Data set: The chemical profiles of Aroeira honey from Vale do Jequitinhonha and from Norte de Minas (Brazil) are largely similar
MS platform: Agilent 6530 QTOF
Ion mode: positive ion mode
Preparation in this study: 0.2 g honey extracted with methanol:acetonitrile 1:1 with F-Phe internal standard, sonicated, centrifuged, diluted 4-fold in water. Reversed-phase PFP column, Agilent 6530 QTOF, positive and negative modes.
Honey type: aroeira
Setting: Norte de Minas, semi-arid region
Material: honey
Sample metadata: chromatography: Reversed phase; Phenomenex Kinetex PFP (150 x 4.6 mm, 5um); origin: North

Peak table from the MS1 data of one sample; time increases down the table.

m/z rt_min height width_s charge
352.089 11.93 1.7e3 5 -
112.950 11.93 1.5e3 15 -
455.177 11.94 3.2e3 7 1
923.013 11.94 3.1e3 39 -
102.122 11.94 2.5e3 44 -
235.081 11.94 1.8e3 6 -
149.087 11.94 1.4e3 6 -
143.056 11.94 1.3e3 8 -
368.060 11.94 1.2e3 6 -
249.103 11.95 3.4e3 5 -
396.176 11.95 3.3e3 3 1
265.137 11.95 2.0e3 5 -
349.103 11.95 1.4e3 3 -
186.142 11.95 1.4e3 3 -
441.797 11.95 1.3e3 34 -
406.244 11.95 1.3e3 10 -
165.049 11.95 1.3e3 14 -
116.924 11.95 1.2e3 19 -
315.144 11.96 5.4e3 6 -
137.126 11.96 3.8e3 5 -
158.148 11.96 3.7e3 28 -
121.023 11.96 3.1e3 12 -
376.191 11.96 2.2e3 4 -
361.098 11.96 1.2e3 3 -
227.121 11.96 1.2e3 5 -
158.053 11.96 1.2e3 5 -
109.068 11.96 1.7e3 8 -
207.094 11.96 1.5e3 5 -
363.167 11.96 1.3e3 12 -
220.105 11.97 4.5e3 5 -
367.102 11.97 2.6e3 4 -
397.134 11.97 2.3e3 5 1
176.980 11.97 2.3e3 5 -
120.075 11.97 1.6e3 12 -
350.229 11.97 1.1e3 8 -
367.060 11.98 4.1e3 32 -
257.111 11.98 3.1e3 4 -
159.078 11.98 2.1e3 6 -
449.784 11.98 1.9e3 33 -
316.148 11.98 1.5e3 6 -
291.110 11.98 1.1e3 6 -
351.134 11.98 1.1e3 6 -
297.105 11.99 3.9e3 4 -
405.241 11.99 3.0e3 10 -
129.096 11.99 2.2e3 5 -
346.144 11.99 1.7e3 4 -
273.126 11.99 1.7e3 4 -
200.100 11.99 1.7e3 4 -
221.109 11.99 1.7e3 10 -
251.156 11.99 1.5e3 5 -
136.107 11.99 1.1e3 15 -
401.158 11.99 1.1e3 4 -
335.098 12.00 4.8e3 37 -
313.120 12.00 3.1e3 6 -
450.239 12.00 2.8e3 5 2
268.059 12.00 2.2e3 20 -
428.158 12.00 1.8e3 4 -
476.209 12.00 1.7e3 3 -
265.018 12.00 1.7e3 9 -
116.970 12.00 1.2e3 7 -
351.126 12.00 1.2e3 5 -
336.136 12.01 3.4e3 5 -
353.237 12.02 3.1e3 4 -
287.142 12.02 1.6e3 5 -
167.029 12.02 1.4e3 12 -
170.148 12.02 1.8e3 2 -
198.144 12.02 1.8e3 3 -
369.056 12.02 1.7e3 20 -
356.129 12.02 1.3e3 5 -
379.200 12.02 1.2e3 5 -
123.109 12.02 1.1e3 5 -
158.184 12.02 1.1e3 3 -
378.111 12.03 3.4e3 5 -
473.823 12.03 1.1e3 7 -
121.051 12.06 3.3e3 5 -
106.065 12.06 3.0e3 5 -
323.139 12.06 2.9e3 6 -
195.099 12.07 1.6e3 8 -
133.928 12.07 1.5e3 5 -
137.061 12.07 1.4e3 5 -
239.124 12.07 1.1e3 4 -
131.930 12.07 3.5e3 5 -
335.139 12.07 3.3e3 6 -
129.102 12.07 1.3e3 5 -
112.956 12.07 1.3e3 3 -
107.086 12.07 1.3e3 4 -
355.129 12.08 5.2e3 6 -
182.985 12.08 2.7e3 5 -
391.284 12.08 2.6e3 6 -
182.962 12.08 2.6e3 6 -
299.091 12.08 2.5e3 4 -
139.965 12.08 2.2e3 5 -
140.962 12.08 1.7e3 4 -
227.126 12.08 1.7e3 6 -
184.987 12.08 1.7e3 4 -
158.004 12.08 1.2e3 4 -
125.097 12.08 1.2e3 5 -
135.044 12.09 5.2e3 5 1
150.027 12.09 2.1e3 5 -
367.127 12.09 1.2e3 4 -
